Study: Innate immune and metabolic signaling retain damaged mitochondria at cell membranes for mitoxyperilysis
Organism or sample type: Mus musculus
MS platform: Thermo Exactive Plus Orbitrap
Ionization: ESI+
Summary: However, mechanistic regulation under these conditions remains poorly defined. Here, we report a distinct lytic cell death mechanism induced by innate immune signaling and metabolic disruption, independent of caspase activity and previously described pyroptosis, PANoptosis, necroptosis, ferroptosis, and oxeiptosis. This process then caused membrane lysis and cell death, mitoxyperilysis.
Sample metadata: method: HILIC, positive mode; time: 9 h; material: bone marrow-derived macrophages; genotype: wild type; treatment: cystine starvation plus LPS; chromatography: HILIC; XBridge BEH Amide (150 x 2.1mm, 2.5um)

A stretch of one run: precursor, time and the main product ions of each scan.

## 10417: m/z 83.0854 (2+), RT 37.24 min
strong (>30%): 55.0545
medium (5-30%): 56.0498 83.0855
weak (<5%): 53.0388

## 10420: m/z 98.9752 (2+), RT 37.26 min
strong (>30%): 56.9650 98.9753 116.9858

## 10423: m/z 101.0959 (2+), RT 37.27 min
strong (>30%): 55.0545 57.0701 59.0606
medium (5-30%): 53.0025 56.0498 59.0494 60.0446 72.0807 119.0189
weak (<5%): 84.0443

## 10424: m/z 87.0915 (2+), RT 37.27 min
strong (>30%): 70.0652 87.0916
medium (5-30%): 59.0494
weak (<5%): 59.0606

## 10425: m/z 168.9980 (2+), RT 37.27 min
strong (>30%): 168.9982
medium (5-30%): 158.9774 174.9724
weak (<5%): 67.0542 81.0697 95.0855 109.0647 109.1012 111.0439 123.0803 123.1167 187.0089

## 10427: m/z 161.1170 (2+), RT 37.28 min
strong (>30%): 119.0189 137.0294
medium (5-30%): 87.0440 101.0082 133.0646 143.0353 179.0401
weak (<5%): 119.0856 120.0196 133.1011 179.0570

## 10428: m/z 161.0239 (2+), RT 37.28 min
strong (>30%): 119.0189
medium (5-30%): 87.0440 101.0083 133.0646 137.0295 143.0350 179.0401
weak (<5%): 120.0197

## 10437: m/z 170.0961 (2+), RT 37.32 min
strong (>30%): 170.0963
medium (5-30%): 92.0494 93.0572 111.0916
weak (<5%): 59.0605 68.0496 70.0651 175.9722

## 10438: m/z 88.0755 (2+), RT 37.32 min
strong (>30%): 70.0652 88.0756
weak (<5%): 60.0446 71.0492 71.0685 72.9980

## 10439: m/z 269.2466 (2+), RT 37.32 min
strong (>30%): 57.0701 69.0699 83.0855 139.0025 157.0131
medium (5-30%): 55.0545 67.0543 71.0855 81.0698 93.0699 95.0854 97.0648 97.1012 107.0855 109.1011 111.0076 111.0804 111.1167 121.1011 123.1167 135.1168 149.1324

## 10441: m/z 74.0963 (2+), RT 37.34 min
strong (>30%): 74.0964
medium (5-30%): 57.0338
weak (<5%): 56.0498

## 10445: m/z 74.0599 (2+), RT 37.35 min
strong (>30%): 57.0338 74.0600
medium (5-30%): 56.0498

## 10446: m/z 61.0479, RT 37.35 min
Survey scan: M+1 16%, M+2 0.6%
strong (>30%): 61.0479
medium (5-30%): 61.0416

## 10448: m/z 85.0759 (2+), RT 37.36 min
strong (>30%): 68.0495 85.0760
medium (5-30%): 57.0702 58.0654 67.0543
weak (<5%): 52.8421 54.6428 55.0545 56.0497 56.3907 57.0337 57.0483 57.3486 58.7170 69.8320 78.2648 93.7973 104.7209

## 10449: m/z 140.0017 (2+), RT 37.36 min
strong (>30%): 98.9753 116.9858 134.9964
medium (5-30%): 56.9651 153.0069

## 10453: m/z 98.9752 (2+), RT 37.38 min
strong (>30%): 56.9650 98.9753 116.9858

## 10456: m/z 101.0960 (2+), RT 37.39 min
strong (>30%): 55.0545 57.0701 59.0606
medium (5-30%): 53.0025 56.0498 59.0494 60.0446 72.0807 119.0189
weak (<5%): 84.0443

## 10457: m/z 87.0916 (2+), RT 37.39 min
strong (>30%): 70.0651 87.0916
weak (<5%): 59.0494 59.0606 69.0335

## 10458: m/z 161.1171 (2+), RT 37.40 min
strong (>30%): 119.0189 137.0294
medium (5-30%): 87.0440 101.0082 133.0645 143.0353 179.0400
weak (<5%): 120.0197 133.1013

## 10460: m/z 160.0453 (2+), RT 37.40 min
strong (>30%): 119.0189 142.0349 160.0454
medium (5-30%): 101.0082 118.0347 118.9673 124.0242 136.0455 137.0294 154.9645 178.0559
weak (<5%): 98.9752 99.9786 116.9858

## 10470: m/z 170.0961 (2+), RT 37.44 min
strong (>30%): 170.0963
medium (5-30%): 92.0494 93.0572 111.0916
weak (<5%): 59.0605 68.0496 70.0652 175.9720

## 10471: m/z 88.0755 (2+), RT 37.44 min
strong (>30%): 70.0651 88.0756
weak (<5%): 60.0446 71.0684 72.9980

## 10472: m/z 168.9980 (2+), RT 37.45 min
strong (>30%): 168.9982
medium (5-30%): 158.9775 174.9724
weak (<5%): 57.0701 67.0543 81.0699 85.0282 95.0854 109.0648 109.1009 111.0439 123.0805 123.1167 150.9875 156.9619 187.0088

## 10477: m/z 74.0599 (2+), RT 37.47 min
strong (>30%): 74.0600
medium (5-30%): 56.0497 57.0337

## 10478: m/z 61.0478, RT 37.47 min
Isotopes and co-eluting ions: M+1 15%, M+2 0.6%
strong (>30%): 61.0479
medium (5-30%): 61.0416

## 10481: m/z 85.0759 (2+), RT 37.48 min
strong (>30%): 68.0496 85.0760
medium (5-30%): 58.0654 67.0543
weak (<5%): 54.6809 57.0702 66.7107 68.8101 68.8118 69.3769 70.4150 73.3319 74.8886 77.0836 82.8444

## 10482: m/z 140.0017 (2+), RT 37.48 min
strong (>30%): 98.9753 116.9858 134.9964
medium (5-30%): 56.9651 153.0070

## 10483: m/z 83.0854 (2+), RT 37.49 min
strong (>30%): 55.0545
medium (5-30%): 56.0497 83.0854
weak (<5%): 53.0025 53.0388

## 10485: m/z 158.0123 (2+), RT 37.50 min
strong (>30%): 98.9753 116.9858 134.9964
medium (5-30%): 56.9650 116.9719 152.9691 153.0069

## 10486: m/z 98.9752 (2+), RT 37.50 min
strong (>30%): 56.9650 98.9752 116.9858

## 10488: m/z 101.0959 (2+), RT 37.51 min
strong (>30%): 55.0545 57.0701 59.0606
medium (5-30%): 53.0025 56.0498 59.0493 60.0446 72.0807 119.0189
weak (<5%): 84.0444

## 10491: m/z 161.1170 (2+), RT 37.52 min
strong (>30%): 119.0189 137.0295
medium (5-30%): 87.0440 101.0083 133.0648 143.0354 179.0399
weak (<5%): 120.0199

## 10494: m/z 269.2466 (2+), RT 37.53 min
strong (>30%): 57.0701 69.0699 83.0854 139.0025
medium (5-30%): 55.0545 67.0544 71.0855 81.0698 93.0698 95.0855 97.0647 97.1011 107.0855 109.1011 111.0076 121.1011 123.1167 135.1167 149.1323 157.0131 163.1481 219.2103

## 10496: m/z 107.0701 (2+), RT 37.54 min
strong (>30%): 89.0596
medium (5-30%): 91.0542
weak (<5%): 58.2166 62.4629 63.0442 64.0835 77.5144 79.0541 81.1678 81.6701 85.5354 86.9163 91.9078 95.7319 97.6118 107.0699 121.6280 122.0081

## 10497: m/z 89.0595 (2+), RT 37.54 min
strong (>30%): 89.0596
medium (5-30%): 58.0290 71.0685 72.0443 72.0808
weak (<5%): 55.0545 69.2291 72.7087 79.5581 83.9436 87.1791 91.5249 106.1855

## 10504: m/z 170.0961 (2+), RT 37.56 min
strong (>30%): 170.0963
medium (5-30%): 92.0494 93.0572 111.0916
weak (<5%): 59.0605 68.0495 70.0651 112.0756

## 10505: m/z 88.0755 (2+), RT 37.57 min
strong (>30%): 70.0651 88.0756
weak (<5%): 60.0445 71.0491 71.0685 72.9980 76.5151

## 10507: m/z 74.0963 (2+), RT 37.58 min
strong (>30%): 74.0964
medium (5-30%): 56.0497 57.0337

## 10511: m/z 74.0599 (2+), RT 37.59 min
strong (>30%): 74.0600
medium (5-30%): 56.0497 57.0337

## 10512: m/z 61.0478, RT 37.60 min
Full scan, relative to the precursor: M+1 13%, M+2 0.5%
strong (>30%): 61.0479
medium (5-30%): 61.0416

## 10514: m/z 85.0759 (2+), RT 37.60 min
strong (>30%): 68.0495 85.0759
medium (5-30%): 58.0653 67.0543
weak (<5%): 53.5338 57.0337 57.0701 58.5654 59.3089 62.7102 62.7550 63.1274 64.2276 65.0387 70.5684 90.1891 92.3098 94.4727 103.3855

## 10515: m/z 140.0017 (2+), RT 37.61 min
strong (>30%): 98.9752 116.9858 134.9964
medium (5-30%): 56.9650 153.0069

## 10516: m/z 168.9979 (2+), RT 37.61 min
strong (>30%): 168.9982
medium (5-30%): 158.9774 174.9724
weak (<5%): 57.0701 78.9846 81.0698 85.0283 95.0855 109.0648 109.1011 122.9564 123.0803 140.9667 150.9872 187.0089

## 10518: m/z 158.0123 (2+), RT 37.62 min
strong (>30%): 98.9753 116.9858 134.9964
medium (5-30%): 56.9650 116.9719 152.9691 153.0069

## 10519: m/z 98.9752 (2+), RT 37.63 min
strong (>30%): 56.9650 98.9753 116.9858

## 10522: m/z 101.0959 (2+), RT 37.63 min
strong (>30%): 55.0545 57.0701 59.0606
medium (5-30%): 53.0025 56.0498 59.0494 60.0446 72.0808 119.0189
weak (<5%): 84.0443

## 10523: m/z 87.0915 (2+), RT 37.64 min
strong (>30%): 70.0651 87.0916
weak (<5%): 53.0389 59.0494 59.0606

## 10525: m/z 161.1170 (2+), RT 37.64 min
strong (>30%): 119.0189 137.0294
medium (5-30%): 87.0440 101.0083 133.0647 143.0359 179.0402
weak (<5%): 57.0701 105.0698 119.0855

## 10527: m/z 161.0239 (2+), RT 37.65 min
strong (>30%): 119.0189 137.0295
medium (5-30%): 87.0440 101.0083 133.0648 143.0351 179.0401
weak (<5%): 57.0701 105.0699 144.1019

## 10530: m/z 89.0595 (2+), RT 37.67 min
strong (>30%): 89.0596
medium (5-30%): 58.0290 72.0444 72.0807
weak (<5%): 50.1872 50.4804 51.4582 55.2214 59.7533 60.1980 64.6007 66.8154 71.0685 72.9956 107.9467 108.8686

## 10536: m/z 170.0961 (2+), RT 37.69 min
strong (>30%): 111.0916 170.0963
medium (5-30%): 92.0494 93.0572
weak (<5%): 59.0605 68.0494 70.0651 175.9718

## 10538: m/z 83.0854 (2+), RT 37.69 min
strong (>30%): 55.0545
medium (5-30%): 56.0497 83.0855
weak (<5%): 53.0025 53.0388

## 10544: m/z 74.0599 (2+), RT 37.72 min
strong (>30%): 74.0600
medium (5-30%): 56.0498 57.0338

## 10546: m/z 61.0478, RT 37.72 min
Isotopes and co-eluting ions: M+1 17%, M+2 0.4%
strong (>30%): 61.0479
medium (5-30%): 61.0416

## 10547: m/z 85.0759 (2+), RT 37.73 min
strong (>30%): 68.0495 85.0760
medium (5-30%): 58.0653 67.0542
weak (<5%): 50.8381 50.9601 57.0337 57.0701 59.8469 61.9730 62.7773 65.1741 72.3855 87.5461 89.4716 93.7069

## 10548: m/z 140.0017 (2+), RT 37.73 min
strong (>30%): 98.9753 116.9858 134.9964
medium (5-30%): 56.9650 153.0069

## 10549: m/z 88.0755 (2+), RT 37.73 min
strong (>30%): 88.0756
medium (5-30%): 70.0651
weak (<5%): 71.0491 71.0685 72.9981

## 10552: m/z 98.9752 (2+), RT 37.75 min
strong (>30%): 56.9651 98.9753 116.9858

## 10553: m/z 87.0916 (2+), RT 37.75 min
strong (>30%): 70.0652 87.0916
weak (<5%): 59.0493 59.0606 69.0335

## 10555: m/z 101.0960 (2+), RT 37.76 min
strong (>30%): 55.0545 57.0701 59.0606
medium (5-30%): 53.0025 56.0498 59.0494 60.0446 72.0807 119.0189
weak (<5%): 83.0490 84.0444

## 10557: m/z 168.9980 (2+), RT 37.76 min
strong (>30%): 168.9982
medium (5-30%): 158.9776 174.9725
weak (<5%): 67.0542 69.0699 81.0698 85.0283 95.0854 109.0647 109.1009 122.9563 123.0805 123.1167 156.9621 187.0088

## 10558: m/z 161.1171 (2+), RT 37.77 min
strong (>30%): 119.0189 137.0295
medium (5-30%): 87.0440 101.0083 133.0647 143.0350 179.0399
weak (<5%): 105.0698 120.0196

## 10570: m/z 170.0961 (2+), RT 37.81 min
strong (>30%): 170.0963
medium (5-30%): 92.0494 93.0573 111.0916
weak (<5%): 59.0605 68.0495 70.0652 175.9719
